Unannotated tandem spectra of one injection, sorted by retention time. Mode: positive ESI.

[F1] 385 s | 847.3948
98.0591 , 21
120.0796 , 24
146.0594 , 66
180.0995 , 100
181.1040 , 21
183.1499 , 42
203.0821 , 20
211.1433 , 45
212.1416 , 21
234.1169 , 22
243.1080 , 38
259.1483 , 22
265.1291 , 26
268.1621 , 54
291.1104 , 34
293.1252 , 55
293.1818 , 20
300.1322 , 95
300.1808 , 26
303.1649 , 23
305.1892 , 28
357.2025 , 22
388.1652 , 25
413.2165 , 33
414.2155 , 23
464.2099 , 23
474.2036 , 21
475.2304 , 27
515.2741 , 21
538.2535 , 21
541.1882 , 20
595.3381 , 56
619.2432 , 25
741.3397 , 30
742.3777 , 21
847.3975 , 67

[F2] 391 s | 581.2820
123.0421 , 4
126.0897 , 5
133.0641 , 26
139.0370 , 15
150.0888 , 5
151.0377 , 87
152.0397 , 8
153.0428 , 5
168.1001 , 33
180.1004 , 39
271.0937 , 100
272.0976 , 19
275.1624 , 5
289.1055 , 63
290.1104 , 12
293.1819 , 17
294.1763 , 7
579.3421 , 5

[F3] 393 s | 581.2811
108.0770 , 10
110.9960 , 6
119.0846 , 5
120.0812 , 5
123.0417 , 5
126.0868 , 5
133.0636 , 37
134.0664 , 5
136.1088 , 9
139.0400 , 6
143.0600 , 5
150.0891 , 5
151.0369 , 76
152.0424 , 10
168.0985 , 28
169.1050 , 8
173.1001 , 4
180.0982 , 32
181.1015 , 5
194.1120 , 6
257.2247 , 7
259.1833 , 4
271.0944 , 100
272.0966 , 29
275.1750 , 8
287.1588 , 4
289.1039 , 86
290.1051 , 13
293.1811 , 23
294.1838 , 6
301.1524 , 7
305.1847 , 5
401.1965 , 5
454.1722 , 5
579.2831 , 5
579.3425 , 10

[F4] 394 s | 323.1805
105.0717 , 16
107.0771 , 16
108.0878 , 15
121.0910 , 12
124.0671 , 13
134.0983 , 12
138.0214 , 26
140.0259 , 17
145.0736 , 14
149.0242 , 16
149.1310 , 19
150.0850 , 13
151.1118 , 16
158.0710 , 14
160.0154 , 13
160.1044 , 15
166.0777 , 28
169.1064 , 16
169.1308 , 12
180.1004 , 44
183.1037 , 14
192.1177 , 13
196.0981 , 16
198.1261 , 14
204.1304 , 13
213.1308 , 13
215.1105 , 23
218.1631 , 12
219.1154 , 13
220.1257 , 12
227.1408 , 13
261.1714 , 17
303.2422 , 15
304.2122 , 14
314.1275 , 14
323.1805 , 100

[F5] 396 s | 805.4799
148.1110 , 27
165.1369 , 8
180.1005 , 100
181.1040 , 10
192.0999 , 4
209.1269 , 32
210.1315 , 7
293.1814 , 8
305.1836 , 48
306.1862 , 8
388.2193 , 27
389.2223 , 7
501.3045 , 15
502.3058 , 5
513.3038 , 86
514.3088 , 22
515.3071 , 4

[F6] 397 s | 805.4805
148.1109 , 34
155.0672 , 4
165.1363 , 6
180.1002 , 100
181.1023 , 16
192.0993 , 7
209.1259 , 23
210.1323 , 8
293.1830 , 9
305.1827 , 50
306.1857 , 9
323.1847 , 4
388.2209 , 22
389.2207 , 5
501.3028 , 20
502.3117 , 5
513.3044 , 82
514.3016 , 23
515.3123 , 6

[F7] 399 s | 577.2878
133.0617 , 26
135.0434 , 36
136.0370 , 81
140.1069 , 30
166.0852 , 27
168.1006 , 44
180.1004 , 89
181.0990 , 27
182.0798 , 30
186.1123 , 28
192.1005 , 81
195.0752 , 42
210.1130 , 79
211.0711 , 46
213.0548 , 100
213.0877 , 32
225.0508 , 39
239.0693 , 41
243.0685 , 27
267.1683 , 27
271.0909 , 25
296.0940 , 46
307.0935 , 30
326.1353 , 38
333.1146 , 38
334.1188 , 26
352.1539 , 85
361.1006 , 92
370.1601 , 61
371.1559 , 40
389.1015 , 37
436.1817 , 35
452.2989 , 30
464.1991 , 26
474.1923 , 89
492.1965 , 32

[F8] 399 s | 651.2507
168.0986 , 8
180.1000 , 20
313.1569 , 4
323.1794 , 7
359.0735 , 100
360.0758 , 29
524.1512 , 8

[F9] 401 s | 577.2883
133.0670 , 33
136.0408 , 61
166.0827 , 48
168.0994 , 50
175.0420 , 32
180.1002 , 100
192.1027 , 43
210.1132 , 50
213.0484 , 43
213.0907 , 28
225.0504 , 26
239.0686 , 69
240.0686 , 28
243.0627 , 28
251.0660 , 33
260.1295 , 26
267.0639 , 27
273.1410 , 26
284.1028 , 26
293.1743 , 38
333.1105 , 42
342.1561 , 39
343.0993 , 40
345.1807 , 26
352.1569 , 35
359.2078 , 27
361.1033 , 67
370.1533 , 38
432.1916 , 27
446.1918 , 28
451.1567 , 29
470.2454 , 26
474.1884 , 55
475.1840 , 34
492.1972 , 54
575.3080 , 32

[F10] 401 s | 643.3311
108.0836 , 13
109.1007 , 19
126.0849 , 15
148.0741 , 18
150.0901 , 18
159.0949 , 12
164.1061 , 13
166.0804 , 13
180.0990 , 100
182.1154 , 12
189.0909 , 15
191.0641 , 12
194.1108 , 14
198.0530 , 14
206.0859 , 14
235.1034 , 13
275.1736 , 14
277.1544 , 14
303.1665 , 38
305.1818 , 16
306.1258 , 12
307.1259 , 14
337.1709 , 12
343.1497 , 13
361.1679 , 13
383.1823 , 13
384.1813 , 12
400.2204 , 16
432.2044 , 17
433.1955 , 15
471.2497 , 14
480.2216 , 13
500.2393 , 16
521.2568 , 16
595.3586 , 12
608.3293 , 12

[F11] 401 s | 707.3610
95.0475 , 20
132.0703 , 19
166.0893 , 16
168.0984 , 22
180.1007 , 66
206.0756 , 15
268.0938 , 15
284.0710 , 15
285.1126 , 16
290.1061 , 22
293.1812 , 19
303.1880 , 17
305.1789 , 21
309.1319 , 16
325.1513 , 18
368.1915 , 32
369.1850 , 21
375.2216 , 14
379.1643 , 14
401.1162 , 14
417.2102 , 17
421.1683 , 15
424.2587 , 15
425.0165 , 14
450.2085 , 16
457.2014 , 25
470.2628 , 14
536.2771 , 15
563.2678 , 14
564.2654 , 23
582.2798 , 38
582.3346 , 16
689.3559 , 18
704.3626 , 24
705.3074 , 16
707.3635 , 100

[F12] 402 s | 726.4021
134.0927 , 4
162.0896 , 5
168.1004 , 5
180.1001 , 68
181.1028 , 11
222.1093 , 4
258.1138 , 4
276.1228 , 8
293.1817 , 5
305.1824 , 5
309.1423 , 100
310.1448 , 25
312.1419 , 8
401.2046 , 5
422.2267 , 8
423.2191 , 5
432.2184 , 5
434.2193 , 13
435.2332 , 5

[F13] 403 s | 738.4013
155.0632 , 5
168.0963 , 7
180.0998 , 100
181.0413 , 5
181.1025 , 20
194.0772 , 5
275.1845 , 4
293.1844 , 5
294.1844 , 4
302.1440 , 4
305.1850 , 18
307.1337 , 4
308.1766 , 4
309.1476 , 7
321.1343 , 8
331.1481 , 4
369.1804 , 4
418.1577 , 5
432.2314 , 6
433.2630 , 5
434.2230 , 35
435.2295 , 9
440.2307 , 5

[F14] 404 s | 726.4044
126.0873 , 5
140.0669 , 4
150.0538 , 4
150.0900 , 5
168.1022 , 17
180.1009 , 62
181.1040 , 6
193.1028 , 5
194.1168 , 5
206.0812 , 7
225.1115 , 4
246.1111 , 6
258.1089 , 5
275.1675 , 5
276.1203 , 16
293.1807 , 12
294.1336 , 10
295.1302 , 4
299.1401 , 6
299.1653 , 6
305.1855 , 8
308.1583 , 5
309.1418 , 100
310.1458 , 18
311.1329 , 7
312.1430 , 17
398.1587 , 4
401.1975 , 10
422.2257 , 10
432.2527 , 10
434.2221 , 10
435.2143 , 9
437.2257 , 11
470.2527 , 4
593.2817 , 4
724.4304 , 5

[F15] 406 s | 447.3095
110.0977 , 33
119.0846 , 33
120.0805 , 31
131.0888 , 41
135.1188 , 40
137.0605 , 37
145.1004 , 60
147.0834 , 36
159.1173 , 38
161.1296 , 55
163.1101 , 32
163.1401 , 30
166.0864 , 33
167.0842 , 36
168.0962 , 42
169.1009 , 53
181.1074 , 32
183.1100 , 51
185.1304 , 53
199.1439 , 37
211.1449 , 33
225.1566 , 33
227.1751 , 32
245.1521 , 45
251.1744 , 50
257.1506 , 59
259.1653 , 46
263.1803 , 34
272.1659 , 37
285.1046 , 32
285.1824 , 44
287.1885 , 35
325.2124 , 36
375.2679 , 35
393.2786 , 62
411.2869 , 100

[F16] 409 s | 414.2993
107.0852 , 33
109.0623 , 29
122.0368 , 29
133.0995 , 28
135.0797 , 30
137.0583 , 58
153.0526 , 62
161.1315 , 40
168.0992 , 41
169.0984 , 39
171.1137 , 31
175.1461 , 41
179.0655 , 28
180.0976 , 78
184.1124 , 78
185.1300 , 29
197.1290 , 58
202.1678 , 34
211.1426 , 32
214.1731 , 36
223.1142 , 30
230.1197 , 95
242.0767 , 30
242.1181 , 80
251.1685 , 37
252.1035 , 31
255.2090 , 39
265.1900 , 28
269.1827 , 40
274.2164 , 28
275.1986 , 29
288.1289 , 55
361.2838 , 30
395.2907 , 28
396.2999 , 29
398.3449 , 100

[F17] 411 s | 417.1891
109.0623 , 19
120.0792 , 17
121.0993 , 17
123.0853 , 17
133.1026 , 20
137.0571 , 24
143.0824 , 19
145.0999 , 36
147.0444 , 29
147.0660 , 23
147.1147 , 27
150.0868 , 21
153.0524 , 17
159.1120 , 18
161.1292 , 23
166.0802 , 19
168.0947 , 27
173.1349 , 22
179.0702 , 18
180.0997 , 46
182.1008 , 18
184.1142 , 55
185.1069 , 24
197.1222 , 20
214.0900 , 28
230.1184 , 100
242.0947 , 25
242.1160 , 21
255.2057 , 19
274.2207 , 19
293.2061 , 29
295.1413 , 22
303.1737 , 17
359.1550 , 18
367.1469 , 19
398.3268 , 23

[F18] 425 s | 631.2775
124.0723 , 22
127.0816 , 23
130.0929 , 21
137.0596 , 40
164.0719 , 24
166.0849 , 31
168.0984 , 36
179.0692 , 21
180.1002 , 100
181.0516 , 24
181.0994 , 26
253.1329 , 24
269.1263 , 31
279.1158 , 27
285.1580 , 34
286.1520 , 26
297.1201 , 47
311.1350 , 32
315.1543 , 23
317.1799 , 39
333.1789 , 25
334.1446 , 22
335.2253 , 28
338.1710 , 21
340.1292 , 22
340.1820 , 45
345.1890 , 23
347.1555 , 22
367.1624 , 27
418.2197 , 49
444.1884 , 61
445.1886 , 21
462.2024 , 68
463.2098 , 37
510.1398 , 26
629.4196 , 32

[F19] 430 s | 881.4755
111.0481 , 5
120.0850 , 5
144.0778 , 5
155.0700 , 5
180.1005 , 20
231.1486 , 5
241.1363 , 5
245.1615 , 5
255.1473 , 12
257.1616 , 7
258.1679 , 5
293.1876 , 11
305.1861 , 6
347.1604 , 9
420.2192 , 7
435.1984 , 6
436.1777 , 6
447.2546 , 5
464.2166 , 100
464.2855 , 7
465.2195 , 28
465.2802 , 5
466.2236 , 10
490.2098 , 5
561.2584 , 6
572.2755 , 5
577.2657 , 5
587.2734 , 10
589.3020 , 66
590.3051 , 35
591.3178 , 5
595.3406 , 5
756.3766 , 7
756.4133 , 7
757.3907 , 8
881.4831 , 49

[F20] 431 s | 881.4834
180.0997 , 11
181.1051 , 5
185.1658 , 5
194.1109 , 6
201.1411 , 6
205.1073 , 6
213.1114 , 5
255.1368 , 7
274.1605 , 5
293.1855 , 8
297.1305 , 7
297.1698 , 5
299.1359 , 6
303.1736 , 5
343.1626 , 5
347.1630 , 7
368.1753 , 5
370.2093 , 6
408.2312 , 6
448.1869 , 5
464.2180 , 100
465.2202 , 21
466.2152 , 11
478.1698 , 5
513.2463 , 5
513.3251 , 5
589.3036 , 57
590.1619 , 6
590.3059 , 25
591.2971 , 11
593.3043 , 6
595.3514 , 5
710.2858 , 6
756.4011 , 8
879.3749 , 6
881.4835 , 34

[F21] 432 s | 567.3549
50.9954 , 10
102.0661 , 10
124.0786 , 19
131.0915 , 21
134.0912 , 18
136.1116 , 70
137.1153 , 19
150.0884 , 17
155.0680 , 14
166.0903 , 15
168.1004 , 12
173.1449 , 10
180.1037 , 100
195.0972 , 11
217.1602 , 11
225.1607 , 10
257.1588 , 14
259.1823 , 83
260.1782 , 12
275.1788 , 12
291.2098 , 13
303.1711 , 12
321.2431 , 18
327.2034 , 13
331.1501 , 12
344.1737 , 11
351.1188 , 12
359.2317 , 13
363.0859 , 13
397.2001 , 14
399.4354 , 10
417.7888 , 12
441.1893 , 16
490.2198 , 21
511.3731 , 11
565.3513 , 36

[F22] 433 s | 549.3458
120.0871 , 7
125.0977 , 7
126.0925 , 10
134.0948 , 13
150.0892 , 7
159.1104 , 6
166.0934 , 7
168.1008 , 13
180.1006 , 100
181.1051 , 10
203.1791 , 7
205.0961 , 7
221.1464 , 7
225.1289 , 6
243.1474 , 8
245.0856 , 6
257.1639 , 41
258.1643 , 25
287.1909 , 7
298.1717 , 8
299.1658 , 14
300.1839 , 13
301.1861 , 8
303.1703 , 6
317.2454 , 6
325.1607 , 6
345.1911 , 6
422.2396 , 6
423.2443 , 6
424.2562 , 11
425.2717 , 6
426.2639 , 12
531.3275 , 7
532.3783 , 6
547.3524 , 38
549.3463 , 19

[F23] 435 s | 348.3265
91.0558 , 16
121.1061 , 25
131.0684 , 16
145.0533 , 23
146.0608 , 18
147.0603 , 36
160.1012 , 16
161.0662 , 23
162.0648 , 20
162.0716 , 16
171.0617 , 24
172.0363 , 22
173.0384 , 16
177.0423 , 16
184.0741 , 17
185.0740 , 36
186.0774 , 22
188.0904 , 29
191.1341 , 16
206.0627 , 18
216.0655 , 20
217.0573 , 19
219.0759 , 31
221.0761 , 23
222.0841 , 16
247.0861 , 31
256.2634 , 85
257.2612 , 17
273.1494 , 25
283.1883 , 18
284.2085 , 19
285.1991 , 59
286.2015 , 100
287.2073 , 32
346.2265 , 45
348.3244 , 81

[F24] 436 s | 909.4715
126.0925 , 7
138.0884 , 11
155.0717 , 8
168.1024 , 6
180.1004 , 100
181.1040 , 11
213.1017 , 6
226.1530 , 8
240.0880 , 6
245.1268 , 6
293.1876 , 7
305.1810 , 17
311.1414 , 11
312.1358 , 6
313.1555 , 6
343.1557 , 6
345.2083 , 8
347.1660 , 6
355.1314 , 6
424.2245 , 8
436.2221 , 8
442.2702 , 20
452.2195 , 6
463.2000 , 6
480.2168 , 16
493.2512 , 6
561.3046 , 6
571.2215 , 7
573.3108 , 17
574.3199 , 8
575.3025 , 7
587.2853 , 17
601.2972 , 8
605.2957 , 12
606.2857 , 6
617.2921 , 7

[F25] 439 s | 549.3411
132.0796 , 5
134.0954 , 20
180.1004 , 100
181.1021 , 15
257.1627 , 43
258.1659 , 9
424.2596 , 5

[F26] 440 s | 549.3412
134.0958 , 31
135.0991 , 5
180.0999 , 100
181.1027 , 12
257.1619 , 45
258.1644 , 9
299.1721 , 5
305.1835 , 4

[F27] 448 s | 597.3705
126.0907 , 11
138.0903 , 4
180.1062 , 100
181.1046 , 73
182.1061 , 6
303.1685 , 5
305.1865 , 31
306.1873 , 8

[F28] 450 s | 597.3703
126.0907 , 11
138.0902 , 5
180.1060 , 100
181.1046 , 69
182.1057 , 5
305.1860 , 31
306.1875 , 7

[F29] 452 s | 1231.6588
331.1360 , 7
349.1405 , 11
367.1498 , 12
456.2152 , 22
457.2194 , 4
510.2254 , 55
511.2289 , 17
528.2351 , 5
633.2938 , 7
635.3093 , 100
636.3129 , 42
637.3134 , 10
939.4770 , 5
1229.6500 , 5
1231.6630 , 62

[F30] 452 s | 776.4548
180.1005 , 100
181.1048 , 16
303.1676 , 5
305.1844 , 13
359.1915 , 22
360.2006 , 5
484.2782 , 71
485.2801 , 30
486.2799 , 5

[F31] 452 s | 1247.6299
649.2768 , 11
650.2825 , 8
651.2815 , 100
652.2844 , 46
653.2851 , 17
654.2834 , 4

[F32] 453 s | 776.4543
180.1002 , 100
181.1029 , 10
303.1679 , 7
305.1832 , 15
359.1936 , 17
360.1985 , 7
484.2788 , 76
485.2818 , 23
486.2894 , 5

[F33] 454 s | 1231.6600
141.0536 , 8
155.0708 , 9
173.0807 , 5
180.0996 , 9
205.1064 , 6
305.1833 , 5
331.1242 , 5
349.1400 , 16
367.1523 , 9
385.1371 , 7
456.2132 , 16
457.2141 , 6
510.2242 , 49
511.2289 , 23
619.3473 , 4
633.2873 , 14
635.3100 , 100
635.3928 , 6
636.3126 , 42
637.3037 , 9
639.3094 , 4
939.4872 , 5
1229.6370 , 8
1231.6691 , 63

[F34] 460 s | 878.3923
308.1240 , 100
309.1264 , 15
326.1333 , 11

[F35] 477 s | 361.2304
100.0771 , 9
100.1149 , 8
107.0796 , 10
114.9979 , 8
120.0943 , 8
122.0914 , 8
137.0607 , 10
139.0361 , 9
141.0416 , 8
142.0870 , 8
145.0957 , 8
149.1286 , 8
160.0809 , 9
161.1286 , 8
167.0948 , 8
175.1476 , 14
187.1500 , 14
188.0782 , 9
210.0970 , 8
211.0611 , 10
215.1846 , 15
217.1778 , 8
220.1023 , 8
223.1112 , 9
227.0720 , 9
229.0983 , 8
229.1951 , 8
236.1774 , 8
239.9928 , 8
240.1838 , 8
252.1779 , 9
260.0894 , 8
282.1913 , 9
343.2883 , 8
359.2778 , 11
361.2299 , 100

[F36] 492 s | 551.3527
105.0729 , 7
119.0861 , 6
121.0623 , 6
124.0729 , 5
126.0924 , 9
136.1106 , 42
137.1158 , 7
161.1296 , 5
164.0671 , 6
169.0957 , 5
180.1006 , 100
181.1051 , 14
191.1857 , 5
227.1390 , 5
236.0312 , 5
259.1775 , 18
260.1837 , 7
265.1386 , 8
299.1729 , 14
300.1727 , 9
301.1870 , 10
303.1645 , 6
305.1729 , 12
308.1122 , 5
308.2145 , 5
343.2339 , 5
347.2361 , 5
424.2570 , 7
426.2687 , 5
517.3095 , 5
533.3566 , 6
537.2452 , 5
549.2921 , 6
549.3677 , 9
549.4031 , 7
551.3552 , 6

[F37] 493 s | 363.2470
54.0440 , 8
75.0206 , 9
99.0831 , 7
105.0711 , 8
119.0823 , 7
133.1024 , 14
137.0404 , 8
137.0986 , 9
138.0499 , 9
145.0997 , 17
147.1107 , 8
151.9377 , 10
157.0643 , 9
159.1113 , 8
161.1234 , 10
166.0841 , 9
174.0934 , 8
176.1188 , 8
179.0724 , 7
182.2114 , 9
185.1316 , 7
199.1202 , 9
201.1618 , 9
211.0837 , 8
217.0367 , 7
219.1084 , 8
227.0774 , 8
243.8289 , 8
248.1280 , 7
262.2273 , 8
295.2199 , 8
311.1851 , 7
323.2320 , 8
344.2365 , 8
361.2359 , 10
363.2473 , 100

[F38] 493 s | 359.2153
105.0812 , 14
107.0892 , 17
108.0793 , 16
121.0973 , 27
133.1003 , 24
145.1033 , 24
147.1162 , 34
149.1331 , 20
159.1168 , 22
161.1319 , 30
170.1012 , 15
171.1320 , 16
175.0757 , 14
175.1485 , 23
179.0803 , 14
182.0558 , 18
185.1337 , 14
187.1481 , 19
195.1333 , 18
207.1629 , 14
214.1705 , 20
224.0473 , 21
229.1941 , 21
243.1735 , 21
244.1767 , 14
244.2047 , 18
247.1660 , 18
257.1414 , 14
259.1311 , 14
260.1015 , 14
287.7068 , 14
288.1891 , 15
297.2658 , 14
344.2623 , 15
357.2802 , 35
359.2128 , 100

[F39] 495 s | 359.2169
93.0693 , 18
95.0867 , 13
105.0702 , 29
108.0523 , 13
109.0974 , 19
119.0831 , 30
121.1000 , 24
128.0608 , 18
135.1136 , 23
136.1205 , 18
145.0993 , 14
146.1103 , 13
147.1160 , 38
149.0938 , 37
149.1298 , 18
153.1197 , 16
159.1129 , 21
160.1233 , 13
161.1299 , 34
162.1316 , 21
164.1398 , 14
169.1045 , 21
181.0894 , 17
185.1291 , 13
189.1219 , 18
201.1585 , 23
209.1514 , 16
215.1817 , 23
227.1861 , 20
247.1231 , 14
247.1672 , 15
248.1404 , 13
263.1161 , 15
275.2126 , 14
357.2824 , 29
359.2133 , 100

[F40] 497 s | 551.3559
124.0747 , 9
136.1109 , 68
137.1134 , 7
180.1000 , 100
181.1029 , 15
259.1779 , 44
260.1791 , 11
301.1863 , 7
303.1679 , 4
305.1817 , 4
426.2705 , 13
427.2747 , 5

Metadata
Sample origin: Homo sapiens
Instrument: maXis
Study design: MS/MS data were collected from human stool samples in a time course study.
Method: maXis instrument, MS/MS
Material: stool
Dataset: Human Stool Study from Human Stool
